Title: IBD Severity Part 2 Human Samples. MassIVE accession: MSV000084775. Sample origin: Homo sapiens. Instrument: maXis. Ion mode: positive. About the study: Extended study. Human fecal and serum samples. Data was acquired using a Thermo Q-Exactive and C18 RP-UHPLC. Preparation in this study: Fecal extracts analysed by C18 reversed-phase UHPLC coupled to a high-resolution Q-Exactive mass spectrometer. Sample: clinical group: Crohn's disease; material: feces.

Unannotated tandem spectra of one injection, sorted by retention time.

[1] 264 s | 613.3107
质荷比 | 相对强度
:-: | :-:
365.146 | 100
366.152 | 29
490.232 | 28
313.157 | 13
491.235 | 13
202.084 | 11
343.164 | 11
325.154 | 10
506.193 | 7
321.160 | 6
569.308 | 6
489.229 | 6
367.158 | 5
591.311 | 5
279.148 | 4
344.173 | 4
326.155 | 4
446.236 | 3

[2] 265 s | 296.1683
质荷比 | 相对强度
:-: | :-:
124.075 | 100
125.083 | 46
285.159 | 46
110.060 | 29
164.071 | 24
225.140 | 15
211.124 | 12
283.143 | 10
136.076 | 10
180.105 | 9
271.145 | 9
286.164 | 7
284.144 | 7
126.090 | 6
189.022 | 6
212.131 | 5
96.081 | 5
270.136 | 4

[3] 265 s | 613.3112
质荷比 | 相对强度
:-: | :-:
365.146 | 100
490.235 | 28
366.150 | 22
325.150 | 12
491.235 | 10
343.164 | 9
202.083 | 8
313.153 | 8
367.156 | 8
322.163 | 5
321.159 | 5
569.313 | 4
592.325 | 4
591.319 | 4
489.223 | 4
326.159 | 4
446.238 | 4
492.236 | 3

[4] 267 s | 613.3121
质荷比 | 相对强度
:-: | :-:
365.148 | 100
366.151 | 27
490.230 | 26
343.167 | 12
491.233 | 10
325.152 | 8
313.152 | 8
321.157 | 7
489.224 | 7
367.158 | 5
202.082 | 5
592.322 | 5
591.324 | 5
446.240 | 4
569.305 | 4
344.168 | 4
506.195 | 4
570.313 | 4

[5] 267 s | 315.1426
质荷比 | 相对强度
:-: | :-:
125.083 | 100
124.075 | 91
126.090 | 82
110.060 | 35
96.080 | 12
262.101 | 11
253.096 | 10
225.063 | 9
249.160 | 8
189.020 | 8
248.124 | 8
106.066 | 8
243.081 | 7
218.048 | 7
111.062 | 7
166.945 | 6
272.080 | 6

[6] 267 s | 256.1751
质荷比 | 相对强度
:-: | :-:
167.085 | 100
152.062 | 58
165.069 | 42
166.077 | 19
168.088 | 9
153.064 | 5
152.021 | 3
84.959 | 2
193.058 | 2

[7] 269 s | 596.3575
质荷比 | 相对强度
:-: | :-:
344.171 | 100
345.173 | 41
343.167 | 41
593.329 | 18
468.246 | 16
469.257 | 13
470.263 | 10
594.330 | 7
346.180 | 5
467.238 | 2
166.087 | 2
180.102 | 2

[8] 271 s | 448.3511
质荷比 | 相对强度
:-: | :-:
430.331 | 100
128.070 | 32
431.335 | 32
432.336 | 6
161.132 | 6
100.076 | 5
255.211 | 5
273.222 | 4
140.107 | 4
129.075 | 2
156.099 | 2

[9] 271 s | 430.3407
质荷比 | 相对强度
:-: | :-:
128.071 | 100
335.059 | 10
96.083 | 8
161.130 | 8
129.071 | 8
245.105 | 7
255.209 | 7
158.966 | 7
304.123 | 7
428.246 | 7

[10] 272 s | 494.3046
质荷比 | 相对强度
:-: | :-:
414.337 | 100
396.326 | 37
415.338 | 36
397.341 | 12
416.334 | 7
398.336 | 5
124.077 | 4
161.098 | 3
195.065 | 3
327.128 | 3

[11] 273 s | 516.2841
质荷比 | 相对强度
:-: | :-:
396.328 | 100
180.102 | 19
397.325 | 16
86.095 | 10
301.147 | 8
256.149 | 8
255.117 | 8

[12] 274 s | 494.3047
质荷比 | 相对强度
:-: | :-:
414.338 | 100
396.327 | 53
415.340 | 19
397.325 | 13
494.299 | 10
416.340 | 7
491.266 | 5
255.138 | 5
220.938 | 5
398.339 | 4
253.084 | 4
223.038 | 4
307.089 | 4
376.843 | 4

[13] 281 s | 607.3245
质荷比 | 相对强度
:-: | :-:
180.102 | 100
303.171 | 96
301.152 | 34
124.078 | 23
357.179 | 22
181.104 | 18
462.202 | 14
133.085 | 12
302.159 | 11
464.219 | 10
304.183 | 10
303.134 | 10
605.290 | 10
463.217 | 9
482.220 | 8
372.179 | 7
182.083 | 6
142.994 | 6

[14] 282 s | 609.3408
质荷比 | 相对强度
:-: | :-:
180.102 | 100
303.170 | 83
304.173 | 16
301.154 | 15
181.107 | 11
182.083 | 8
124.077 | 8
484.243 | 6
317.144 | 5
179.094 | 5
89.059 | 5
102.067 | 4
302.163 | 4
448.051 | 4
347.155 | 3
607.742 | 3
318.074 | 3
133.081 | 3

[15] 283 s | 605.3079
质荷比 | 相对强度
:-: | :-:
180.103 | 100
303.170 | 54
357.180 | 29
124.081 | 16
133.087 | 14
89.058 | 12
255.152 | 8
304.170 | 8
358.181 | 7
466.211 | 6
301.151 | 6
481.258 | 6
256.153 | 6
344.165 | 6
73.027 | 5
301.112 | 5
222.083 | 5
587.289 | 5

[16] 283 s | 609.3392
质荷比 | 相对强度
:-: | :-:
180.102 | 100
303.170 | 67
304.173 | 13
124.075 | 10
181.104 | 10
182.080 | 9
317.152 | 7
484.242 | 7
89.059 | 4
287.135 | 4
301.155 | 3
299.135 | 3
485.239 | 3
358.185 | 2
571.300 | 2
357.179 | 2
164.066 | 2
361.180 | 2

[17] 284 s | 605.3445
质荷比 | 相对强度
:-: | :-:
180.101 | 100
303.169 | 56
301.157 | 14
357.183 | 14
484.247 | 9
166.089 | 8
181.106 | 8
89.060 | 7
182.085 | 7
287.140 | 6
124.076 | 6
304.175 | 5
479.218 | 5
177.112 | 4
605.338 | 4
317.147 | 4
113.061 | 4
136.076 | 4

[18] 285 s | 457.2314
质荷比 | 相对强度
:-: | :-:
95.049 | 100
227.178 | 70
185.135 | 30
171.118 | 30
237.127 | 24
157.101 | 24
211.113 | 23
265.161 | 22
223.110 | 22
171.082 | 21
211.149 | 21
155.084 | 21
169.102 | 21
185.094 | 20
223.145 | 20
209.130 | 19
133.100 | 19
145.064 | 18

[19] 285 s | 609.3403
质荷比 | 相对强度
:-: | :-:
180.102 | 100
303.170 | 51
301.153 | 24
181.105 | 14
124.076 | 9
484.245 | 8
182.081 | 7
302.160 | 6
133.085 | 6
317.149 | 5
304.176 | 5
144.077 | 5
485.247 | 4
89.059 | 4
347.156 | 4
182.107 | 4
464.218 | 3
102.067 | 3

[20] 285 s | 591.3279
质荷比 | 相对强度
:-: | :-:
343.165 | 100
532.265 | 36
133.086 | 33
344.169 | 28
466.229 | 19
89.061 | 18
144.079 | 15
80.054 | 11
188.101 | 11
434.301 | 10
137.061 | 9
177.111 | 8
102.067 | 8
255.219 | 8
73.028 | 8
87.043 | 7
166.091 | 7
146.091 | 7

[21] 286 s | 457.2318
质荷比 | 相对强度
:-: | :-:
95.050 | 100
143.087 | 34
227.179 | 33
183.113 | 18
169.098 | 17
229.125 | 17
157.099 | 17
145.063 | 16
67.055 | 16
155.087 | 16
147.080 | 15
265.156 | 14
283.167 | 14
287.166 | 14
159.081 | 13
129.069 | 13
211.148 | 13
363.195 | 13

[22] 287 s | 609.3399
质荷比 | 相对强度
:-: | :-:
180.102 | 100
303.168 | 58
89.060 | 27
133.085 | 26
181.104 | 15
124.079 | 13
102.068 | 12
304.176 | 12
484.241 | 11
80.054 | 9
87.044 | 9
221.138 | 9
177.110 | 9
182.084 | 8
485.247 | 8
144.075 | 8
164.067 | 7
131.067 | 7

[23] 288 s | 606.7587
质荷比 | 相对强度
:-: | :-:
303.171 | 100
484.244 | 42
180.102 | 26
133.087 | 11
304.174 | 11
166.089 | 10
89.060 | 7
102.068 | 6
177.111 | 6
124.078 | 6
144.077 | 5
155.098 | 5
604.256 | 4
221.137 | 3
363.188 | 3
80.055 | 3
181.104 | 3
146.095 | 3

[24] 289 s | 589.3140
质荷比 | 相对强度
:-: | :-:
464.217 | 100
465.224 | 94
466.231 | 42
343.166 | 39
467.241 | 25
348.208 | 23
406.213 | 20
421.236 | 17
392.195 | 15
89.060 | 12
299.140 | 10
346.191 | 10
133.085 | 8
333.185 | 7
447.212 | 7
405.205 | 7
102.067 | 6
462.204 | 6

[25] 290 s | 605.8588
质荷比 | 相对强度
:-: | :-:
303.170 | 100
180.101 | 37
484.245 | 29
177.113 | 17
304.167 | 11
210.117 | 8
89.060 | 8
124.083 | 7
221.140 | 7
485.236 | 7
188.098 | 6
155.098 | 5
263.119 | 5
134.088 | 5
182.083 | 5
133.085 | 5
482.232 | 5
480.144 | 5

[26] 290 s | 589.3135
质荷比 | 相对强度
:-: | :-:
464.218 | 100
465.224 | 83
466.230 | 40
348.207 | 21
421.237 | 21
406.211 | 19
392.197 | 13
467.237 | 11
346.191 | 9
447.217 | 9
405.205 | 8
349.209 | 7
299.138 | 6
343.165 | 6
422.239 | 6
333.185 | 5
393.202 | 5
301.155 | 4

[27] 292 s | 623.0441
质荷比 | 相对强度
:-: | :-:
540.005 | 100
477.988 | 42
558.017 | 40
455.987 | 22
393.972 | 20
475.995 | 20
413.977 | 18
541.006 | 14
415.973 | 12
331.951 | 12
133.086 | 11
351.959 | 8
353.956 | 7
89.061 | 7
457.984 | 6
144.076 | 5
395.967 | 5
287.951 | 5

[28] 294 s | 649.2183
质荷比 | 相对强度
:-: | :-:
133.086 | 100
89.060 | 61
177.113 | 46
124.081 | 33
166.087 | 28
188.102 | 20
199.128 | 14
87.044 | 13
221.135 | 13
168.108 | 12
647.326 | 11
80.055 | 11
157.090 | 11
175.093 | 11
102.067 | 10
146.093 | 8
276.156 | 8
235.792 | 7

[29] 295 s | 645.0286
质荷比 | 相对强度
:-: | :-:
133.084 | 100
177.113 | 74
89.059 | 67
146.095 | 44
124.080 | 42
102.066 | 42
155.105 | 29
175.101 | 29
166.092 | 23
168.106 | 21
144.084 | 20
303.176 | 20
300.815 | 19
187.100 | 16
522.250 | 15
192.099 | 15
74.068 | 14
405.207 | 14

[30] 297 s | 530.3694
质荷比 | 相对强度
:-: | :-:
156.077 | 100
494.340 | 50
512.353 | 41
110.072 | 37
495.344 | 15
448.332 | 13
513.352 | 12
111.073 | 6
399.167 | 6
217.985 | 6
89.060 | 6
466.110 | 6
301.153 | 6
514.346 | 5
443.127 | 5
157.082 | 4

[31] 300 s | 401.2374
质荷比 | 相对强度
:-: | :-:
180.101 | 100
166.087 | 77
387.216 | 47
303.170 | 29
276.150 | 21
374.212 | 19
388.216 | 17
254.149 | 16
167.086 | 9
148.115 | 8
181.104 | 8
342.195 | 7
375.205 | 7
341.219 | 7
210.128 | 7
277.150 | 7
270.199 | 6
322.242 | 6

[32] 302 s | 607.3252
质荷比 | 相对强度
:-: | :-:
166.086 | 100
180.101 | 81
303.172 | 45
291.170 | 31
148.075 | 30
273.161 | 24
167.090 | 23
305.152 | 18
287.139 | 13
124.076 | 10
306.157 | 9
301.152 | 8
482.233 | 7
188.921 | 7
438.224 | 6
304.178 | 6
402.173 | 5
149.078 | 5

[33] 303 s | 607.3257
质荷比 | 相对强度
:-: | :-:
166.086 | 100
180.102 | 41
291.170 | 30
273.160 | 29
303.169 | 24
148.075 | 22
305.150 | 19
167.089 | 11
287.138 | 10
301.159 | 9
482.228 | 6
274.161 | 6
304.177 | 5
292.171 | 4
464.226 | 4
343.165 | 4
257.128 | 4
168.103 | 4

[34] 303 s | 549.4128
质荷比 | 相对强度
:-: | :-:
527.200 | 100
447.240 | 72
509.191 | 45
175.120 | 33
545.201 | 31
510.198 | 26
429.238 | 25
431.248 | 25
436.217 | 20
411.236 | 18
528.193 | 15
301.111 | 13
496.352 | 13

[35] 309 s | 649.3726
质荷比 | 相对强度
:-: | :-:
234.112 | 100
359.194 | 40
235.117 | 22
192.102 | 19
522.270 | 16
399.194 | 12
236.126 | 10
360.200 | 10
397.176 | 10
301.151 | 6
523.257 | 5
218.116 | 5
291.174 | 4
361.210 | 4
398.180 | 4
533.715 | 4
115.078 | 4
176.102 | 3

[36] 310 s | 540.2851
质荷比 | 相对强度
:-: | :-:
162.113 | 100
481.203 | 15
163.115 | 14
482.200 | 6
379.169 | 6
102.093 | 4
463.237 | 3
140.052 | 2
537.347 | 2

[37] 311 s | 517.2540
质荷比 | 相对强度
:-: | :-:
162.112 | 100
185.098 | 16
95.050 | 15
313.157 | 11
263.146 | 11
199.110 | 10
283.133 | 10
225.127 | 10
457.200 | 9
379.187 | 9
173.096 | 9
243.101 | 9
163.115 | 8
183.117 | 8
223.146 | 8
265.119 | 8
275.142 | 8
171.119 | 8

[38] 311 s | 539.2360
质荷比 | 相对强度
:-: | :-:
162.112 | 100
479.204 | 18
163.117 | 5
337.154 | 5
103.037 | 4
481.200 | 3
426.057 | 3
188.919 | 3
210.118 | 3
472.031 | 3
338.153 | 3
209.093 | 3
483.196 | 3

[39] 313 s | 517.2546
质荷比 | 相对强度
:-: | :-:
162.112 | 100
142.939 | 14
163.115 | 12
457.197 | 8
313.160 | 7
103.039 | 7
185.096 | 6
245.117 | 5
355.170 | 5
237.128 | 4
252.145 | 4
458.201 | 4
161.098 | 3
166.090 | 3
199.115 | 3
356.169 | 3
209.095 | 2
351.188 | 2

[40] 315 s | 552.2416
质荷比 | 相对强度
:-: | :-:
413.234 | 100
511.203 | 88
529.218 | 75
395.225 | 61
493.195 | 50
414.240 | 46
431.250 | 41
512.202 | 30
449.262 | 26
494.196 | 19
547.232 | 15
530.214 | 15
432.255 | 11
396.236 | 10
121.100 | 9
149.133 | 7
531.201 | 7
513.212 | 7

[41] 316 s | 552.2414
质荷比 | 相对强度
:-: | :-:
413.236 | 100
511.203 | 66
529.218 | 59
395.225 | 47
493.194 | 39
431.249 | 32
512.205 | 21
414.241 | 21
432.251 | 20
449.259 | 19
530.221 | 12
547.222 | 12
513.201 | 11
357.277 | 10
303.132 | 8
396.227 | 7
433.247 | 7
450.259 | 7

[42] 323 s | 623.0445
质荷比 | 相对强度
:-: | :-:
540.007 | 100
477.992 | 32
558.017 | 30
475.992 | 26
415.973 | 21
393.971 | 19
455.987 | 17
413.974 | 11
395.965 | 9
541.007 | 8
351.961 | 8
291.938 | 7
457.982 | 6
353.960 | 6
559.019 | 5
290.926 | 4
331.953 | 4
289.945 | 4

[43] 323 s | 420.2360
质荷比 | 相对强度
:-: | :-:
295.143 | 100
166.085 | 37
130.064 | 23
296.143 | 13
124.075 | 7
180.100 | 6
280.119 | 6
294.133 | 5
179.093 | 5
277.134 | 4
143.013 | 4
281.124 | 4
162.929 | 4

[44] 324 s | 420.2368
质荷比 | 相对强度
:-: | :-:
295.145 | 100
296.147 | 29
166.085 | 27
130.065 | 25
280.121 | 17
131.069 | 13
164.073 | 10
180.101 | 8
124.075 | 8
235.126 | 7
136.921 | 5
286.029 | 5
277.134 | 5
148.071 | 4
162.090 | 4
249.135 | 4
281.128 | 4
258.042 | 4

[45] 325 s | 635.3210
质荷比 | 相对强度
:-: | :-:
345.146 | 100
346.147 | 23
180.102 | 16
303.170 | 14
510.223 | 11
301.153 | 9
431.177 | 4
511.229 | 4
304.177 | 4
347.152 | 4
124.079 | 4
89.059 | 3
359.201 | 3
343.130 | 3
299.140 | 3
635.319 | 3
142.940 | 3
302.155 | 3

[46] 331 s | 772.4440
质荷比 | 相对强度
:-: | :-:
303.171 | 100
482.267 | 92
357.179 | 81
180.102 | 59
647.340 | 39
358.187 | 36
483.268 | 34
304.171 | 23
648.347 | 11
345.180 | 9
181.106 | 8
484.279 | 8
359.194 | 6
124.077 | 6
301.155 | 5
281.140 | 5
362.928 | 4

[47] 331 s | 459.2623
质荷比 | 相对强度
:-: | :-:
162.113 | 100
400.178 | 16
298.146 | 12
163.118 | 11
103.038 | 8
316.159 | 7
252.143 | 6
300.152 | 4
263.084 | 4

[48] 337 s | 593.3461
质荷比 | 相对强度
:-: | :-:
180.102 | 100
303.170 | 54
343.165 | 17
468.249 | 12
344.172 | 11
181.105 | 11
304.173 | 9
124.076 | 7
469.251 | 4
345.173 | 3
164.070 | 2

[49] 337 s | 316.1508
质荷比 | 相对强度
:-: | :-:
180.103 | 100
222.043 | 32
240.056 | 28
204.031 | 24
124.075 | 17
258.067 | 13
166.086 | 9
206.051 | 8
181.106 | 7
224.057 | 6
250.941 | 5
303.169 | 5
272.081 | 4
120.079 | 4
223.046 | 4
235.059 | 4
242.069 | 3
241.051 | 3

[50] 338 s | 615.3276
质荷比 | 相对强度
:-: | :-:
313.151 | 100
325.153 | 64
202.084 | 32
314.156 | 17
490.232 | 11
326.154 | 9
146.058 | 8
281.162 | 6
367.165 | 6
203.091 | 4
303.170 | 4
180.104 | 4
315.157 | 3
577.165 | 2
313.744 | 2
491.237 | 2
156.077 | 2
181.105 | 2

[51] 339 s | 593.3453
质荷比 | 相对强度
:-: | :-:
180.102 | 100
303.170 | 43
343.166 | 14
344.172 | 11
181.106 | 10
304.174 | 9
124.076 | 8
468.251 | 8
469.254 | 2
345.174 | 2

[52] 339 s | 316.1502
质荷比 | 相对强度
:-: | :-:
180.102 | 100
240.055 | 23
204.033 | 23
222.044 | 22
124.075 | 21
258.066 | 12
181.106 | 8
138.089 | 7
120.081 | 6
224.062 | 5
166.086 | 5
241.057 | 3
218.066 | 3
303.172 | 3
121.093 | 3
223.055 | 3
139.010 | 2
252.905 | 2

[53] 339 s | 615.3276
质荷比 | 相对强度
:-: | :-:
313.152 | 100
325.152 | 60
202.085 | 40
314.156 | 19
326.157 | 13
490.234 | 12
180.103 | 9
146.057 | 8
203.088 | 6
303.170 | 5
367.166 | 4
281.165 | 4
491.238 | 3
365.144 | 3
190.085 | 3
315.160 | 2
181.105 | 2

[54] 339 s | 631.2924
质荷比 | 相对强度
:-: | :-:
631.286 | 100
365.139 | 90
347.131 | 70
329.118 | 46
508.214 | 42
506.197 | 25
401.137 | 22
452.192 | 16
348.135 | 16
366.142 | 14
180.101 | 13
330.118 | 13
524.195 | 10
341.125 | 8
359.124 | 8
525.217 | 7
360.142 | 7
377.135 | 6

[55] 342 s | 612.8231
质荷比 | 相对强度
:-: | :-:
313.152 | 100
325.152 | 65
490.237 | 15
303.171 | 13
202.083 | 12
314.157 | 9
180.103 | 9
304.172 | 7
326.153 | 6
575.210 | 5
468.252 | 5
491.228 | 5
315.172 | 5
176.947 | 3
591.319 | 3

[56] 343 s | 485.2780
质荷比 | 相对强度
:-: | :-:
162.113 | 100
426.193 | 15
324.165 | 11
163.114 | 11
85.028 | 9
427.199 | 5
164.115 | 4
342.175 | 4
427.317 | 3
343.179 | 3
103.037 | 3
95.086 | 3
310.152 | 3
471.313 | 2
162.917 | 2
241.117 | 2
291.088 | 2
401.883 | 2

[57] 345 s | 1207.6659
质荷比 | 相对强度
:-: | :-:
615.316 | 100
616.317 | 35
617.329 | 14
313.149 | 3
659.275 | 2

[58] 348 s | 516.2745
质荷比 | 相对强度
:-: | :-:
465.252 | 100
447.243 | 36
429.230 | 34
466.257 | 29
448.237 | 14
430.232 | 11
467.258 | 10
449.247 | 7
493.248 | 5
431.242 | 4
445.235 | 4
413.247 | 3
470.278 | 3
494.257 | 3
475.234 | 3
423.331 | 3
58.041 | 3
336.924 | 2

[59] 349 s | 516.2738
质荷比 | 相对强度
:-: | :-:
465.254 | 100
447.245 | 39
466.257 | 26
429.234 | 14
448.248 | 7
430.234 | 7
406.806 | 4
493.243 | 4
483.259 | 4
342.960 | 4
414.261 | 3

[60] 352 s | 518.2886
质荷比 | 相对强度
:-: | :-:
431.249 | 100
413.237 | 57
449.255 | 55
432.252 | 25
395.228 | 24
450.263 | 14
414.239 | 12
477.250 | 5
396.227 | 5
451.268 | 5
415.238 | 5
467.282 | 5
433.249 | 4
447.237 | 3
356.215 | 3

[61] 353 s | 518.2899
质荷比 | 相对强度
:-: | :-:
413.237 | 100
431.249 | 93
449.258 | 70
414.237 | 26
432.250 | 19
395.230 | 18
450.262 | 17
447.245 | 16
495.265 | 12
429.236 | 11
467.267 | 10
448.243 | 8
478.257 | 8
433.244 | 6
468.270 | 5
396.231 | 5
419.247 | 5
254.980 | 4

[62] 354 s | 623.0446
质荷比 | 相对强度
:-: | :-:
540.004 | 100
477.989 | 34
558.018 | 32
475.994 | 18
413.979 | 14
393.974 | 14
455.986 | 13
415.972 | 12
331.954 | 11
351.961 | 10
478.983 | 9
541.009 | 5
414.971 | 4
559.016 | 4

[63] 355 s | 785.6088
质荷比 | 相对强度
:-: | :-:
357.279 | 100
358.281 | 23
339.271 | 14
375.292 | 13
355.265 | 4
149.135 | 4
340.263 | 3
359.286 | 3
243.217 | 3
391.278 | 3
376.289 | 3
135.117 | 2
247.166 | 2
221.152 | 2
373.271 | 2
743.201 | 2

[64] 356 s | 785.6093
质荷比 | 相对强度
:-: | :-:
357.277 | 100
358.282 | 51
375.290 | 16
340.273 | 15
339.269 | 9
337.256 | 7
221.151 | 7
373.274 | 7
391.281 | 6
376.292 | 6
359.287 | 6
275.207 | 5
175.149 | 5
229.197 | 5
261.184 | 5
726.331 | 5
768.493 | 4
162.109 | 4

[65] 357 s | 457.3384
质荷比 | 相对强度
:-: | :-:
413.264 | 100
414.269 | 22
415.275 | 13
417.234 | 6
105.068 | 4
225.161 | 3

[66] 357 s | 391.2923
质荷比 | 相对强度
:-: | :-:
145.101 | 100
309.257 | 91
199.148 | 42
355.263 | 34
149.132 | 30
213.164 | 28
215.179 | 28
147.117 | 26
107.085 | 25
201.164 | 25
159.117 | 24
310.261 | 22
133.101 | 21
119.085 | 20
105.070 | 18
337.252 | 16
121.101 | 16
95.085 | 15

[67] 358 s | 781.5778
质荷比 | 相对强度
:-: | :-:
373.273 | 100
355.264 | 57
391.285 | 43
374.277 | 27
309.257 | 26
356.268 | 15
337.253 | 14
392.290 | 12
310.261 | 7
375.281 | 4
338.258 | 3
357.270 | 3
215.180 | 3

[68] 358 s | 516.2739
质荷比 | 相对强度
:-: | :-:
465.252 | 100
447.240 | 83
429.231 | 59
448.246 | 31
466.256 | 15
411.220 | 14
430.234 | 13
449.250 | 12
467.266 | 9
431.240 | 8
413.245 | 5
412.230 | 4
483.261 | 3
432.244 | 3
438.243 | 2
437.248 | 2
496.210 | 2
420.222 | 2

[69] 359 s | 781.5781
质荷比 | 相对强度
:-: | :-:
373.274 | 100
355.263 | 59
391.284 | 46
374.278 | 27
309.257 | 25
392.287 | 14
356.266 | 13
337.251 | 13
310.262 | 5
393.294 | 3
338.255 | 3
357.269 | 3
375.279 | 2

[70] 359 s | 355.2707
质荷比 | 相对强度
:-: | :-:
145.101 | 100
309.256 | 44
213.164 | 29
107.085 | 20
199.150 | 20
310.259 | 17
147.114 | 15
93.071 | 14
185.132 | 14
109.100 | 12
159.121 | 10
119.087 | 10
163.149 | 10
133.100 | 10
171.116 | 10
173.135 | 10
105.070 | 10
81.070 | 9

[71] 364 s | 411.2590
质荷比 | 相对强度
:-: | :-:
95.087 | 100
381.448 | 99
331.212 | 93
99.986 | 87
153.026 | 83

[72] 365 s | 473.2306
质荷比 | 相对强度
:-: | :-:
445.224 | 100
427.218 | 81
446.230 | 28
463.233 | 18
428.223 | 15
433.226 | 12
409.197 | 11
434.227 | 10
82.943 | 9
464.246 | 8
447.227 | 7
355.154 | 6
373.051 | 6
240.965 | 6
93.066 | 5

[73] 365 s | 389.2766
质荷比 | 相对强度
:-: | :-:
147.116 | 100
145.101 | 68
325.252 | 65
213.166 | 40
107.085 | 30
199.149 | 27
211.147 | 25
159.118 | 23
161.132 | 23
119.085 | 22
185.132 | 21
197.134 | 21
105.070 | 21
353.248 | 21
307.241 | 21
326.255 | 20
335.239 | 17
157.101 | 15

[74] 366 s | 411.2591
质荷比 | 相对强度
:-: | :-:
119.087 | 100
321.179 | 36
337.261 | 33
